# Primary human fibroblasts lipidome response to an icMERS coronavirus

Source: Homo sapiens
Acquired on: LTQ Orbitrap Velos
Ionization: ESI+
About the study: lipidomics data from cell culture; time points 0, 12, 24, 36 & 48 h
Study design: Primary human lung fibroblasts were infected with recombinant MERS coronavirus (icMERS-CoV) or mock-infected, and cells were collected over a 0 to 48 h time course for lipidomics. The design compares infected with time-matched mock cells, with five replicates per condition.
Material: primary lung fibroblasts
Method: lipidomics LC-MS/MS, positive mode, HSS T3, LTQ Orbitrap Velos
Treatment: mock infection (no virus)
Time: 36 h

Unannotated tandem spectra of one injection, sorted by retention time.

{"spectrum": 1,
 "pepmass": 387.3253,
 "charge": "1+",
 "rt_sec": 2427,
 "mz": [105.1114, 128.9507, 131.0446, 149.0952, 173.0263, 189.1573, 201.0960, 202.1558, 203.1623, 219.1033, 243.1971, 247.3015, 261.2160, 285.0270, 301.9591, 305.0038, 313.1682, 327.3104, 331.1720, 343.0753, 369.4316, 370.3466],
 "height": [1, 1, 2, 3, 7, 1, 100, 5, 3, 14, 2, 1, 3, 1, 1, 2, 1, 2, 9, 1, 10, 5]}

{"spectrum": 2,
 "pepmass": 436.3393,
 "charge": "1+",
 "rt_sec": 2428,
 "mz": [149.0412, 312.3188, 313.3002, 324.3153, 325.3585, 351.1492, 355.1870, 376.3911, 377.4399, 378.7837, 380.4044, 389.9481, 391.3057, 419.4677],
 "height": [1, 1, 1, 17, 4, 2, 1, 2, 2, 2, 1, 4, 100, 4]}

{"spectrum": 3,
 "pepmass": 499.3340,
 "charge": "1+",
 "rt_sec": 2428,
 "mz": [387.2082, 443.2711, 499.3334],
 "height": [13, 100, 13]}

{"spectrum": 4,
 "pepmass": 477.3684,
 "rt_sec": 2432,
 "mz": [113.0368, 151.1187, 197.0987, 245.1891, 349.9147, 365.1794, 389.3500, 393.1634, 403.3230, 417.3874, 419.4596, 420.2215, 421.3008, 432.4953, 435.3438, 441.5132, 447.2131, 450.8334, 459.4420, 460.3662, 461.1989, 469.0524],
 "height": [4, 5, 4, 6, 6, 5, 4, 11, 5, 16, 16, 11, 8, 19, 9, 7, 5, 6, 100, 42, 5, 6]}

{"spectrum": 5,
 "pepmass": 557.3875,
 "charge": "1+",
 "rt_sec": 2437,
 "mz": [205.1800, 207.2535, 283.2876, 288.1275, 293.2787, 339.2679, 459.4699, 475.2707, 483.3701, 487.4535, 493.0886, 496.3835, 497.3279, 499.4611, 501.5311, 513.5585, 521.5995, 538.5459, 539.5418, 540.5428, 549.3473, 549.9758],
 "height": [8, 9, 11, 8, 11, 9, 9, 10, 9, 9, 8, 14, 11, 27, 14, 9, 8, 11, 100, 75, 22, 11]}

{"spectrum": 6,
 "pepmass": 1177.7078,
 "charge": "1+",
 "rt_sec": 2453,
 "mz": [723.5552, 724.5580, 884.6069, 885.6091, 886.6127, 1133.7167, 1159.7028, 1177.7075],
 "height": [2, 3, 15, 41, 100, 10, 2, 8]}

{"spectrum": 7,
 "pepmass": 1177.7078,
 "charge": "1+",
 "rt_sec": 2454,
 "mz": [724.7963, 884.7715, 885.7880, 886.7675, 887.6529, 1133.8861, 1159.8616],
 "height": [1, 13, 40, 100, 1, 3, 5]}

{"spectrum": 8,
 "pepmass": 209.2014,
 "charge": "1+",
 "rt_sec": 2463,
 "mz": [94.9328, 97.1068, 99.0183, 107.0708, 108.0927, 117.0273, 123.1371, 125.0944, 139.1158, 149.0267, 149.9488, 153.0994, 163.2025, 164.1286, 167.1615, 168.0345, 181.0605, 182.0755, 191.2320, 191.9882, 206.1121],
 "height": [5, 2, 2, 2, 4, 3, 5, 3, 8, 26, 4, 5, 14, 8, 21, 8, 16, 39, 100, 17, 3]}

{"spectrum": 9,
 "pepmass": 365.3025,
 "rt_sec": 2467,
 "mz": [95.1180, 109.0847, 113.1304, 123.0716, 137.0053, 179.0543, 207.1767, 241.2442, 253.1524, 263.2855, 267.3324, 277.2414, 295.2252, 305.1699, 319.3765, 321.1273, 329.3363, 330.3111, 337.4140, 347.3898, 348.3024, 365.3058],
 "height": [8, 5, 4, 9, 11, 6, 5, 4, 7, 6, 9, 5, 5, 13, 8, 6, 24, 7, 6, 100, 23, 70]}

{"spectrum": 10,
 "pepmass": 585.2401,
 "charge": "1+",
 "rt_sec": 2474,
 "mz": [123.1588, 211.2155, 211.8307, 213.7547, 299.2971, 340.1561, 365.3066, 425.3647, 428.3682, 459.1204, 469.4977, 499.3474, 500.3603, 522.3513, 525.5804, 527.6538, 529.6846, 549.8434, 566.4868, 567.5574, 568.4132, 570.6904],
 "height": [5, 16, 4, 4, 8, 7, 4, 4, 6, 7, 4, 5, 5, 5, 11, 4, 4, 5, 10, 49, 100, 4]}

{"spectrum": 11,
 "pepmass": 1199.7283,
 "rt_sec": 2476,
 "mz": [336.1944, 459.2513, 606.0187, 609.1540, 619.3530, 690.2810, 695.5889, 802.5723, 813.5703, 855.7684, 865.7040, 885.5593, 886.6005, 887.2813, 1013.6392, 1114.1324, 1114.7726, 1138.8239, 1171.7034, 1173.2173, 1181.7549, 1183.0864],
 "height": [27, 2, 5, 4, 6, 7, 11, 4, 14, 8, 31, 14, 35, 3, 4, 7, 4, 4, 9, 16, 100, 9]}

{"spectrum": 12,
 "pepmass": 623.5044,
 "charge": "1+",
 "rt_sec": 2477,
 "mz": [189.2273, 197.0322, 203.2455, 225.1057, 267.2911, 295.1320, 313.2951, 337.2880, 338.3085, 359.3863, 469.5124, 535.7846, 539.3026, 563.5128, 565.4552, 567.3766, 578.6056, 580.2732, 597.1066, 605.5349, 606.5245, 614.7840],
 "height": [5, 5, 8, 6, 8, 11, 13, 100, 7, 5, 6, 5, 18, 8, 16, 13, 5, 6, 9, 22, 23, 6]}

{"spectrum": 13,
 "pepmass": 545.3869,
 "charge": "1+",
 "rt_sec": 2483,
 "mz": [351.7448, 355.3086, 363.2393, 425.2193, 433.4159, 446.4345, 456.4666, 457.1745, 460.9454, 482.5175, 485.3405, 485.9917, 487.3683, 489.5511, 500.3973, 501.0860, 503.1718, 509.4647, 526.7430, 527.5677, 528.5460, 536.9984],
 "height": [10, 8, 12, 11, 15, 6, 9, 7, 11, 9, 11, 6, 17, 20, 63, 5, 6, 14, 18, 100, 12, 21]}

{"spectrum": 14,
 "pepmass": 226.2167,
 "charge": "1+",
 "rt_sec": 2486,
 "mz": [86.0905, 93.0601, 124.0532, 128.9186, 137.1197, 140.1308, 141.1504, 143.1067, 149.9928, 152.1747, 154.0420, 164.1702, 166.1875, 167.2093, 168.1480, 180.2013, 184.2340, 191.1035, 192.2231, 192.9948, 208.2563, 209.2294],
 "height": [50, 4, 5, 4, 5, 13, 6, 3, 5, 26, 12, 5, 47, 18, 18, 4, 10, 3, 12, 6, 100, 39]}

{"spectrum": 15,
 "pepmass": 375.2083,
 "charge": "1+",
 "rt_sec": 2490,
 "mz": [109.0158, 123.1393, 128.9111, 137.1320, 149.0607, 151.1568, 165.0950, 175.1589, 189.1362, 235.2426, 263.0519, 273.2436, 289.9526, 297.2211, 315.2888, 317.1891, 319.1323, 320.2006, 333.2598, 357.3078, 358.2880, 359.0696],
 "height": [1, 2, 1, 2, 1, 1, 3, 1, 2, 2, 2, 1, 2, 1, 2, 2, 100, 10, 1, 10, 5, 24]}

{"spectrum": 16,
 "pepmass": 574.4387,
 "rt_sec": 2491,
 "mz": [135.0759, 195.1342, 213.1529, 219.2327, 293.3170, 337.2728, 394.4161, 426.5026, 461.5089, 487.4580, 490.4354, 500.5289, 501.5746, 502.6145, 515.3645, 518.4689, 529.4013, 531.5374, 539.3219, 555.9304, 556.6929, 557.6068],
 "height": [48, 24, 26, 39, 55, 24, 29, 33, 44, 33, 38, 26, 33, 24, 46, 23, 31, 33, 51, 43, 100, 96]}

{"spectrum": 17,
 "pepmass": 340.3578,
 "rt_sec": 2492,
 "mz": [83.1186, 95.0422, 97.0779, 97.9864, 109.0450, 123.1181, 124.0623, 126.1113, 137.0981, 151.0352, 167.1142, 179.2290, 249.2836, 250.2505, 266.2945, 267.2715, 268.2400, 281.2512, 284.3302, 285.2783, 294.3518, 323.4034],
 "height": [7, 8, 5, 5, 5, 5, 2, 2, 5, 3, 2, 4, 5, 10, 5, 24, 100, 7, 93, 2, 3, 14]}

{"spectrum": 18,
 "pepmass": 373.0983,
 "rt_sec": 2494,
 "mz": [128.9535, 188.7906, 216.9963, 246.9576, 249.9258, 263.1353, 267.0023, 268.0023, 268.9961, 285.0098, 286.0098, 287.0065, 341.0331, 357.0675],
 "height": [3, 2, 2, 4, 2, 2, 3, 2, 18, 13, 6, 53, 3, 100]}

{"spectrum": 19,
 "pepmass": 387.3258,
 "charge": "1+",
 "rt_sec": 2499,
 "mz": [135.1718, 173.1173, 177.0695, 187.1710, 195.1069, 197.1635, 201.1104, 201.9555, 203.1563, 217.1841, 219.0874, 243.2397, 267.2291, 273.2754, 289.2284, 303.1336, 329.3008, 331.1783, 343.0880, 345.1054, 369.3228, 370.3269],
 "height": [3, 13, 3, 4, 2, 3, 100, 4, 4, 4, 7, 15, 2, 2, 2, 3, 2, 2, 2, 2, 20, 4]}

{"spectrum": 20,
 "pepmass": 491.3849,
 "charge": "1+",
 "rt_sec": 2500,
 "mz": [123.0608, 139.1333, 152.1390, 165.1216, 191.2076, 193.1709, 237.2697, 251.2520, 269.2756, 351.2099, 367.4221, 401.4954, 431.4329, 434.5029, 435.4554, 445.4745, 446.7337, 447.6949, 448.5429, 459.6595, 463.6569, 473.5254],
 "height": [8, 4, 7, 5, 5, 4, 6, 4, 4, 4, 3, 6, 18, 5, 17, 5, 4, 5, 10, 4, 4, 100]}

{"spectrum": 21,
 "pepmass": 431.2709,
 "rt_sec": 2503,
 "mz": [98.9840, 125.1330, 128.9537, 149.0234, 208.9534, 210.9509, 311.2919, 319.1458, 320.9185, 343.0146, 361.0293, 372.9627, 373.9549, 375.2081, 431.2704],
 "height": [17, 1, 1, 4, 8, 4, 3, 11, 2, 1, 1, 3, 2, 100, 18]}

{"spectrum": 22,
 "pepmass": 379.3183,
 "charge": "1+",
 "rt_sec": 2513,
 "mz": [127.0587, 137.1066, 151.1720, 169.1670, 179.1934, 193.2494, 207.2307, 225.2465, 237.2058, 239.2154, 249.1674, 253.1770, 267.2014, 281.3347, 295.2861, 305.3517, 323.2059, 343.3105, 347.2587, 361.3660, 362.2861, 370.8423],
 "height": [4, 6, 6, 6, 5, 8, 8, 6, 5, 9, 9, 4, 9, 8, 8, 4, 7, 10, 8, 100, 12, 4]}

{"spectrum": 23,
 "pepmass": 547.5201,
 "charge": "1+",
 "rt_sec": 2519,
 "mz": [209.2667, 210.1680, 210.9540, 227.1720, 489.4817, 512.5690, 513.5961, 529.5925, 530.5776, 531.6301],
 "height": [2, 100, 2, 27, 1, 4, 2, 6, 64, 3]}

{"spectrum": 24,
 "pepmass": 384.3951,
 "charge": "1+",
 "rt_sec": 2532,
 "mz": [100.0756, 102.8634, 103.0752, 118.8590, 128.9532, 136.1685, 183.9653, 252.0296, 252.0469, 310.3103, 323.3314, 366.3730],
 "height": [2, 2, 4, 2, 3, 2, 2, 2, 2, 46, 11, 100]}

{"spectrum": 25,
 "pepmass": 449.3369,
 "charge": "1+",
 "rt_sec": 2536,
 "mz": [109.0934, 141.1372, 179.1679, 243.2297, 249.2969, 269.3145, 290.3136, 308.3541, 309.3122, 321.0562, 323.3480, 351.1484, 364.0303, 383.3955, 391.3770, 393.3970, 403.3953, 404.2792, 407.4739, 431.4769, 433.3705, 441.2932],
 "height": [6, 5, 7, 5, 5, 7, 8, 5, 6, 6, 6, 6, 6, 6, 20, 13, 8, 25, 14, 100, 7, 9]}

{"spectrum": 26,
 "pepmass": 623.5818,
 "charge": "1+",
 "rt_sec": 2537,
 "mz": [265.3050, 269.3117, 286.1862, 314.2717, 337.3824, 339.3384, 361.3743, 369.2119, 393.4355, 396.4221, 419.2984, 500.6068, 535.6007, 539.2545, 547.5707, 549.5511, 562.1153, 563.6415, 565.6213, 566.4994, 605.5765, 606.5490],
 "height": [2, 3, 100, 2, 11, 12, 2, 2, 2, 2, 2, 2, 2, 2, 35, 3, 2, 2, 2, 2, 8, 10]}

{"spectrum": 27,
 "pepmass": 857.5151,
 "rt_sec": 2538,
 "mz": [265.0507, 282.9533, 441.3967, 481.2579, 505.3441, 509.3235, 573.3864, 575.6072, 576.5508, 595.6786, 597.6553, 615.6100, 658.5916, 770.5095, 772.3961, 798.6005, 799.6631, 800.4265, 813.4696, 827.5858, 839.6818],
 "height": [3, 100, 1, 1, 2, 1, 3, 46, 2, 3, 64, 13, 2, 3, 3, 2, 2, 2, 1, 1, 2]}

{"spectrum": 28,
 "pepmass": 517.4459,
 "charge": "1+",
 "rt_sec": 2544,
 "mz": [251.0808, 363.3473, 364.4138, 405.3531, 406.3332, 445.4593, 461.3692, 499.6077, 502.4554, 503.5336],
 "height": [2, 16, 1, 100, 3, 4, 2, 2, 12, 1]}

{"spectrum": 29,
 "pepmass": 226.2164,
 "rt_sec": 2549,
 "mz": [69.0877, 86.1216, 100.0742, 124.1649, 138.0509, 140.1612, 144.0830, 150.1480, 154.1796, 155.1008, 164.1459, 166.1737, 167.0983, 181.9355, 185.1327, 186.0066, 192.2424, 193.1186, 208.1964, 209.1254, 210.0626, 226.2133],
 "height": [7, 69, 17, 20, 18, 13, 15, 7, 9, 27, 12, 98, 45, 10, 9, 6, 21, 21, 100, 17, 29, 32]}

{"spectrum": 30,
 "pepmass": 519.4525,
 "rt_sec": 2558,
 "mz": [252.2591, 285.2526, 333.3104, 364.3625, 365.4445, 373.4382, 406.3835, 407.3701, 408.4738, 431.4485, 432.4982, 447.7444, 457.3583, 459.3463, 461.6519, 473.4958, 474.5511, 483.4705, 501.5411, 503.5666, 504.5080, 510.9392],
 "height": [2, 1, 2, 12, 14, 1, 58, 100, 3, 2, 2, 4, 2, 2, 3, 2, 2, 2, 19, 2, 14, 4]}

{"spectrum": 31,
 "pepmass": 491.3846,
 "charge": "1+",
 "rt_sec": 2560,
 "mz": [175.0889, 211.2500, 215.2635, 217.1326, 231.2305, 235.2574, 270.2957, 387.1130, 406.3120, 415.6864, 417.4522, 428.6816, 431.3625, 434.4733, 435.4275, 437.3635, 445.5140, 446.5273, 447.4175, 455.4041, 474.5308, 483.1715],
 "height": [11, 11, 15, 12, 11, 15, 29, 20, 10, 14, 23, 12, 48, 32, 20, 12, 16, 19, 24, 50, 100, 26]}

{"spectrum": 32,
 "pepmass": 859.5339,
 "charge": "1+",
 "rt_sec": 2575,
 "mz": [283.0624, 284.0062, 313.3453, 343.3980, 475.3495, 503.2578, 521.3655, 575.5699, 577.7280, 598.6534, 599.7017, 606.0134, 617.8588, 674.7838, 676.9448, 713.5754, 772.6853, 774.7563, 800.8049, 830.5997, 841.6962, 850.6116],
 "height": [24, 6, 4, 4, 8, 30, 17, 3, 7, 7, 100, 3, 3, 3, 4, 4, 6, 4, 5, 4, 12, 3]}

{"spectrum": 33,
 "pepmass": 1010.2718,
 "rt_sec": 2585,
 "mz": [339.9988, 607.6004, 608.4784, 618.2873, 636.3861, 652.0386, 654.3631, 655.3115, 656.5535, 774.0001, 831.5704, 832.7341, 838.0051, 867.6866, 873.4320, 894.8638, 907.4966, 924.9254, 925.7745, 950.8421, 962.6716, 992.8168],
 "height": [13, 3, 7, 3, 100, 2, 63, 2, 2, 2, 3, 3, 2, 2, 2, 2, 2, 7, 4, 2, 2, 5]}

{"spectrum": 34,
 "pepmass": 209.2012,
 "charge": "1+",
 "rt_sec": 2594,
 "mz": [107.1173, 111.0567, 121.1503, 135.1746, 139.0457, 140.1844, 149.0304, 151.1710, 153.1760, 166.0080, 167.1438, 168.1306, 181.1481, 182.8628, 191.1461, 192.1894],
 "height": [2, 3, 5, 4, 16, 4, 19, 3, 27, 4, 11, 4, 8, 10, 100, 5]}

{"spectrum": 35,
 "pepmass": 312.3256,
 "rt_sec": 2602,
 "mz": [81.0257, 136.1529, 153.9628, 170.1587, 184.1175, 186.0219, 192.1778, 201.0227, 202.1198, 220.1381, 237.7524, 252.0320, 253.2108, 254.1429, 262.2284, 267.2635, 270.1339, 271.2400, 277.1934, 294.2547, 295.3217, 312.3285],
 "height": [2, 3, 2, 2, 2, 2, 2, 3, 1, 4, 1, 4, 6, 5, 1, 3, 2, 4, 5, 27, 12, 100]}

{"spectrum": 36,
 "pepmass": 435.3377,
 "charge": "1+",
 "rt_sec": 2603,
 "mz": [85.1027, 86.1189, 99.1261, 127.1209, 128.1488, 140.9947, 142.1468, 275.1826, 276.2149, 277.1931, 289.1815, 290.3188, 291.1741, 295.2204, 309.2791, 321.1523, 322.9606, 324.9421, 375.4111, 393.7826, 417.4832, 418.4378],
 "height": [20, 12, 12, 30, 15, 35, 28, 20, 29, 40, 20, 45, 43, 13, 16, 14, 43, 12, 12, 13, 100, 18]}

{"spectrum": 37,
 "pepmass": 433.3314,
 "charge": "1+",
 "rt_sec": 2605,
 "mz": [83.0929, 85.0882, 99.0358, 127.0316, 141.0406, 148.9591, 167.0491, 275.0919, 287.0955, 289.1021, 293.1896, 307.1698, 321.0699, 323.0481, 377.4501, 415.4279, 416.3385],
 "height": [1, 37, 18, 66, 75, 9, 2, 79, 2, 100, 21, 23, 4, 2, 1, 4, 2]}

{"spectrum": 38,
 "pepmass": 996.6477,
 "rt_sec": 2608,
 "mz": [296.2529, 492.5346, 654.6741, 669.2812, 732.4849, 756.8555, 816.6378, 834.1570, 858.8094, 876.5600, 882.7170, 911.3349, 912.1313, 916.1250, 937.8687, 938.6954, 951.3895, 952.3831, 961.6287, 978.7264, 979.6841, 996.6367],
 "height": [14, 36, 14, 15, 13, 19, 26, 13, 20, 12, 15, 29, 26, 14, 36, 18, 16, 19, 19, 100, 30, 14]}

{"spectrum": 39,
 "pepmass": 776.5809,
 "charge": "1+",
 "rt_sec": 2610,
 "mz": [183.9968, 185.0299, 392.3741, 419.2848, 512.4067, 513.1791, 591.7173, 592.7463, 602.3691, 622.0973, 652.7251, 653.7830, 674.6949, 689.6191, 690.6174, 697.5812, 713.5731, 717.7366, 718.5135, 758.7329, 759.6361],
 "height": [100, 1, 1, 1, 2, 2, 22, 1, 1, 1, 4, 1, 1, 4, 2, 1, 1, 3, 2, 28, 5]}

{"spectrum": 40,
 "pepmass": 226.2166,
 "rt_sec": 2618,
 "mz": [94.0214, 95.1235, 123.0313, 137.0670, 141.1286, 150.0279, 152.0575, 153.1759, 154.1858, 164.1848, 166.1643, 167.1603, 168.1061, 180.1431, 181.0680, 182.1105, 191.0507, 192.2160, 193.1908, 194.1118, 208.1719, 209.1389],
 "height": [6, 6, 9, 11, 11, 12, 9, 3, 7, 9, 29, 29, 4, 6, 11, 2, 3, 11, 11, 6, 100, 10]}

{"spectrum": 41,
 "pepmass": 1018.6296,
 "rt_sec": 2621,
 "mz": [856.7806, 857.7298],
 "height": [100, 63]}

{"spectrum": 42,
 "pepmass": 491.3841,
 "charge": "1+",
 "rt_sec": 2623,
 "mz": [138.1805, 165.0305, 191.1789, 197.2002, 225.1653, 233.2227, 237.1889, 270.2976, 282.9513, 401.4194, 403.4467, 406.3275, 417.4243, 431.3936, 433.3826, 445.3290, 446.4652, 447.8742, 472.8952, 473.4957, 474.4380, 482.8644],
 "height": [4, 6, 5, 4, 4, 4, 5, 9, 4, 6, 6, 7, 12, 35, 10, 4, 22, 6, 5, 100, 22, 6]}

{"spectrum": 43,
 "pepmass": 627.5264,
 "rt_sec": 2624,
 "mz": [203.1937, 204.2068, 221.0374, 266.2871, 269.2107, 270.2908, 271.2441, 306.2181, 339.3569, 340.3574, 341.2941, 342.3874, 344.3122, 394.4260, 428.6599, 513.2163, 545.6274, 569.5585, 596.6020, 609.5552, 610.5470, 611.6613],
 "height": [2, 5, 2, 4, 12, 4, 8, 2, 54, 100, 73, 3, 4, 5, 3, 3, 3, 8, 3, 15, 12, 4]}

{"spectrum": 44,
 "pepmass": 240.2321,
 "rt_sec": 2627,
 "mz": [97.0924, 124.0324, 129.0271, 136.9418, 138.0160, 141.1478, 149.0786, 150.1692, 150.9483, 152.1952, 154.2020, 155.1052, 164.1402, 169.1854, 177.0980, 178.0643, 182.1754, 184.2058, 198.2501, 205.1166, 206.1953, 222.2143],
 "height": [5, 17, 5, 16, 7, 17, 18, 51, 15, 14, 23, 16, 66, 31, 13, 22, 49, 12, 65, 5, 9, 100]}

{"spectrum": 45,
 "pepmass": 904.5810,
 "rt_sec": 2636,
 "mz": [283.0494, 287.0081, 288.0439, 289.0213, 510.5193, 556.3719, 599.6994, 623.6121, 625.4827, 640.7210, 645.5815, 647.4426, 663.6241, 720.0244, 724.7488, 784.6559, 819.6396, 846.7023, 853.1477, 880.5435, 886.5786, 887.8906],
 "height": [19, 40, 6, 2, 2, 2, 13, 9, 6, 5, 100, 3, 4, 2, 3, 3, 7, 2, 2, 2, 3, 7]}

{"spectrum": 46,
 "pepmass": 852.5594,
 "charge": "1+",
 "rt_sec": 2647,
 "mz": [184.1360, 262.1031, 287.0123, 404.2599, 455.3226, 478.3270, 511.3148, 613.8218, 625.7659, 654.6264, 667.8383, 669.5845, 749.6593, 765.6161, 766.4462, 767.4170, 770.7525, 780.5616, 793.7944, 805.8265, 834.5126, 835.8697],
 "height": [29, 7, 43, 7, 7, 12, 7, 10, 16, 6, 18, 8, 9, 100, 18, 7, 10, 9, 39, 12, 27, 15]}

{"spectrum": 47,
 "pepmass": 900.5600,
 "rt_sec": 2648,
 "mz": [337.2695, 503.5543, 544.3520, 571.5387, 604.4923, 640.5718, 653.6876, 672.0053, 713.7348, 715.9497, 738.5913, 775.2881, 814.5984, 816.9512, 820.7443, 824.9130, 841.8810, 842.7134, 844.0148, 864.6143, 882.6739, 883.9249],
 "height": [43, 45, 31, 47, 41, 50, 29, 30, 40, 100, 30, 27, 61, 27, 42, 40, 89, 42, 57, 39, 68, 64]}

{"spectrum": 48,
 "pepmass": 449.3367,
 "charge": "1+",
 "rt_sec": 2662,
 "mz": [123.1121, 142.1360, 151.1810, 165.1601, 193.1097, 239.1873, 277.3459, 291.2403, 308.2915, 309.3153, 376.3542, 383.4532, 389.3500, 391.3954, 393.1575, 403.3071, 404.2916, 413.4826, 431.4098, 432.4922, 433.1589, 436.4012],
 "height": [6, 8, 5, 9, 4, 7, 4, 8, 5, 8, 6, 5, 7, 18, 5, 6, 13, 19, 100, 6, 4, 4]}

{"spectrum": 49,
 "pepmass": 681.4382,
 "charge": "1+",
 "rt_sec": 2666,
 "mz": [154.0847, 338.7910, 445.5145, 493.4707, 513.3821, 527.2894, 535.5884, 562.6135, 578.5947, 596.3634, 607.3189, 619.6768, 621.5289, 623.5402, 624.2469, 636.7689, 650.4942, 654.0300, 663.6183, 664.9995, 673.0283, 673.8281],
 "height": [16, 16, 16, 15, 24, 17, 27, 16, 21, 27, 18, 20, 52, 100, 17, 27, 41, 15, 74, 63, 74, 19]}

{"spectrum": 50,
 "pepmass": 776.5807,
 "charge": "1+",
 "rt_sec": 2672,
 "mz": [183.9776, 185.0470, 311.2775, 390.4352, 497.4417, 512.6758, 517.5182, 522.5824, 591.6570, 652.7720, 655.8181, 660.3656, 689.6030, 703.3366, 718.7126, 733.0854, 745.7812, 758.6885, 759.8294],
 "height": [100, 5, 2, 1, 2, 1, 1, 2, 38, 9, 1, 2, 7, 2, 3, 2, 1, 16, 4]}

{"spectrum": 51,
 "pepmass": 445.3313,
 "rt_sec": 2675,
 "mz": [81.0471, 85.0920, 99.0999, 139.1566, 141.0619, 149.0066, 167.1415, 273.1524, 287.1495, 289.2064, 303.2137, 305.2223, 307.2119, 341.1049, 369.3079, 399.4620, 401.2766, 409.4933, 414.2086, 427.5080, 429.1162, 436.9715],
 "height": [2, 9, 7, 54, 23, 6, 3, 2, 29, 31, 3, 8, 53, 4, 3, 3, 3, 4, 3, 27, 100, 6]}

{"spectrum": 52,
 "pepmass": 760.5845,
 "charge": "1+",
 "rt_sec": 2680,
 "mz": [184.0227, 184.7862, 283.1928, 496.5104, 503.3107, 504.2412, 573.6784, 574.6006, 575.5776, 611.5049, 619.7253, 663.8027, 685.4419, 701.0178, 701.6404, 742.7021, 743.6598],
 "height": [100, 3, 1, 2, 1, 1, 2, 3, 34, 1, 13, 1, 1, 2, 1, 4, 3]}

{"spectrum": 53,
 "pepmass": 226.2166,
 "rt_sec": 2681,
 "mz": [86.0824, 106.0075, 122.1377, 128.1524, 130.1077, 136.0552, 137.1163, 148.1736, 150.1054, 151.9954, 166.1468, 167.1895, 169.2202, 170.0415, 180.1320, 182.0056, 184.1454, 191.2036, 193.2368, 194.2372, 207.0712],
 "height": [70, 6, 15, 5, 4, 6, 4, 5, 7, 8, 100, 71, 19, 4, 16, 10, 25, 13, 18, 18, 4]}

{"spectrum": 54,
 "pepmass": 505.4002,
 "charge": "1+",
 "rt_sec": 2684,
 "mz": [149.1230, 208.1842, 349.3548, 350.7885, 351.4159, 374.2993, 385.1956, 390.0616, 407.4711, 411.2768, 417.2444, 420.1797, 421.3423, 429.3834, 445.3279, 447.4394, 449.3629, 463.4994, 475.0470, 487.4948, 489.5446, 496.9443],
 "height": [5, 11, 4, 5, 5, 5, 5, 4, 4, 6, 10, 10, 6, 6, 16, 9, 7, 13, 4, 100, 4, 22]}

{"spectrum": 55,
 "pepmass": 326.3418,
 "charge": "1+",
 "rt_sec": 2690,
 "mz": [125.0946, 127.0082, 132.1367, 154.1751, 174.9707, 183.0236, 205.1509, 221.1389, 224.1927, 240.2957, 241.2228, 251.0923, 252.0348, 266.1972, 267.1395, 283.2765, 284.3042, 290.3280, 298.3521, 308.2874, 309.2006, 309.8930],
 "height": [6, 6, 9, 9, 6, 6, 6, 5, 6, 6, 5, 100, 6, 14, 15, 9, 6, 9, 10, 51, 47, 6]}

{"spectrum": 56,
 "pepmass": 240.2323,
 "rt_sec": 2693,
 "mz": [72.0945, 83.0601, 123.0239, 136.0636, 137.1521, 139.1321, 155.1590, 164.1741, 166.1858, 167.1217, 168.0799, 180.1903, 181.1475, 182.2142, 195.1890, 196.0724, 198.1571, 206.8899, 212.0624, 221.2081, 222.2036, 223.1666],
 "height": [21, 9, 7, 9, 7, 10, 36, 35, 11, 10, 16, 43, 39, 34, 74, 13, 31, 11, 7, 13, 73, 100]}

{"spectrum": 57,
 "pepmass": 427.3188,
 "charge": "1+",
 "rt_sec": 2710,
 "mz": [128.9469, 164.0802, 185.1394, 203.1427, 217.1267, 219.0933, 259.3242, 269.1663, 287.2088, 309.3044, 310.2495, 315.2715, 327.6935, 329.2611, 339.2780, 343.3164, 364.4096, 371.3819, 382.4727, 385.1496, 409.4031, 410.3036],
 "height": [28, 4, 8, 6, 11, 4, 15, 100, 18, 5, 5, 26, 4, 4, 4, 4, 6, 15, 5, 9, 76, 16]}

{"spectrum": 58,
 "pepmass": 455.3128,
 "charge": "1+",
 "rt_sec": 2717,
 "mz": [174.9809, 189.0838, 209.0768, 312.2987, 315.1540, 321.3222, 325.2697, 329.3036, 337.2701, 362.7555, 379.4583, 395.3362, 396.2161, 397.2670, 410.3792, 413.3655, 419.5092, 420.4370, 436.4090, 437.4338, 438.4514, 446.9406],
 "height": [7, 7, 5, 7, 12, 5, 7, 16, 6, 7, 6, 12, 5, 19, 15, 7, 8, 6, 6, 100, 45, 18]}

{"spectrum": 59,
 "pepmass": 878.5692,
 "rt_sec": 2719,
 "mz": [286.9404, 357.3485, 463.3686, 485.2720, 501.5202, 510.2036, 595.3257, 597.2330, 615.6957, 625.4069, 679.7595, 693.7440, 717.6569, 762.6149, 791.6470, 792.4913, 793.6437, 816.1877, 817.8539, 819.7336, 860.6021, 861.8645],
 "height": [100, 4, 3, 7, 3, 4, 4, 9, 6, 7, 4, 4, 10, 4, 12, 6, 5, 5, 3, 7, 7, 8]}

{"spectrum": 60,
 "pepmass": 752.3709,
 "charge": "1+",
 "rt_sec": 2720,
 "mz": [184.0018, 224.1646, 377.4355, 392.3478, 472.2455, 592.4522, 594.6801, 611.5983, 620.0644, 628.7152, 665.5538, 689.6409, 690.9595, 692.6193, 693.6133, 694.5829, 695.5336, 696.6076, 721.5573, 733.9415, 734.6002, 735.7250],
 "height": [100, 6, 6, 21, 6, 6, 8, 16, 13, 6, 50, 13, 7, 12, 49, 7, 8, 7, 10, 9, 21, 19]}

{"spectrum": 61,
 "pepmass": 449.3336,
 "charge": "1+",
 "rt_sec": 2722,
 "mz": [85.0348, 86.1121, 99.1197, 123.1432, 141.0116, 142.1254, 143.1057, 149.0468, 151.0510, 165.1255, 289.0885, 290.0911, 291.2413, 307.2832, 308.2593, 309.2466, 329.3778, 376.3152, 391.4261, 413.4913, 431.4538, 432.4467],
 "height": [23, 7, 11, 9, 45, 31, 6, 6, 9, 5, 10, 38, 34, 21, 53, 49, 44, 5, 7, 7, 100, 9]}

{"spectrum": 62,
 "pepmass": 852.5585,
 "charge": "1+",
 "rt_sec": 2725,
 "mz": [184.1091, 207.9069, 287.1878, 441.3832, 447.3411, 449.5147, 509.4216, 583.9944, 634.4159, 667.6337, 724.0842, 765.6593, 766.6477, 789.7294, 790.8683, 791.5538, 793.7601, 800.7331, 801.6989, 818.7463, 822.5783, 834.7341],
 "height": [17, 4, 4, 6, 4, 4, 4, 5, 10, 8, 5, 100, 17, 11, 5, 5, 25, 7, 5, 12, 8, 49]}

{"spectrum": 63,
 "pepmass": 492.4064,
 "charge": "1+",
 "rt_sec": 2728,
 "mz": [419.3821, 437.2868, 447.3092, 448.3715, 475.4948, 476.4836],
 "height": [1, 5, 13, 100, 11, 4]}
